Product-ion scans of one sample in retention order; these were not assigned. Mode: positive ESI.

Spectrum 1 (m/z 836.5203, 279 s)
Mz = [184.0725, 602.3124, 637.4799, 653.4684, 777.2385, 777.4462, 777.5061, 802.0083, 806.8237, 818.5259, 818.5682, 818.6687, 820.5517, 836.5252];
i = [242, 34, 75, 99, 59, 278, 59, 30, 30, 55, 694, 30, 106, 999];

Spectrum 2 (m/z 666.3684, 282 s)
Mz = [509.1842, 565.2459, 621.3093, 666.3672];
i = [127, 109, 999, 967];

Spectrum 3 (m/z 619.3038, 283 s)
Mz = [223.0518, 225.0905, 431.1370, 507.1798, 509.1816];
i = [369, 185, 999, 278, 418];

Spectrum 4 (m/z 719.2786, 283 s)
Mz = [184.0724, 223.0519, 271.2062, 279.1150, 335.1790, 397.0612, 453.1213, 509.1850, 565.2495, 621.3060, 659.2571, 677.2681, 701.5593, 719.2784];
i = [48, 50, 41, 79, 46, 42, 120, 228, 45, 28, 25, 18, 18, 999];

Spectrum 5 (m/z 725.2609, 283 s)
Mz = [624.3204, 643.2918, 684.2334];
i = [60, 999, 229];

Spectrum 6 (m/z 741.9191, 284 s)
Mz = [184.0741, 295.1924, 313.2063, 365.1837, 367.1932, 422.7625, 431.7686, 478.3323, 479.3319, 504.3458, 505.3488, 614.3021, 643.2921, 741.9169];
i = [122, 53, 51, 44, 345, 46, 137, 363, 132, 135, 70, 67, 116, 999];

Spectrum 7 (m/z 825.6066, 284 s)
Mz = [184.0732, 185.0762, 807.5729];
i = [294, 43, 999];

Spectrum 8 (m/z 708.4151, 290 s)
Mz = [88.0768, 88.1135, 509.1857, 565.2472, 621.3102, 706.1278];
i = [264, 999, 52, 41, 404, 61];

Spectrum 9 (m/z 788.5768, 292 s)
Mz = [184.0732, 770.5704, 788.5809];
i = [320, 999, 741];

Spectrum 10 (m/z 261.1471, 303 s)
Mz = [98.9739, 99.9785, 116.9839, 128.9533, 140.0011, 140.9635, 141.0053, 141.0395, 158.9971, 159.0329, 160.0354, 220.1047];
i = [999, 317, 83, 195, 727, 363, 311, 204, 96, 378, 145, 170];

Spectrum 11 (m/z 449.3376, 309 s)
Mz = [59.0622, 59.0723, 95.0820, 123.0800, 184.0724, 449.3360];
i = [999, 282, 55, 125, 77, 779];

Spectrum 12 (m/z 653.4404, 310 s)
Mz = [119.0858, 583.0986, 583.1213, 593.3690, 593.9398, 636.3400, 653.4313];
i = [999, 98, 221, 148, 50, 154, 301];

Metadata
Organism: Ovis aries
Material: plasma
Dose: none
Treatment: untreated control
Dataset: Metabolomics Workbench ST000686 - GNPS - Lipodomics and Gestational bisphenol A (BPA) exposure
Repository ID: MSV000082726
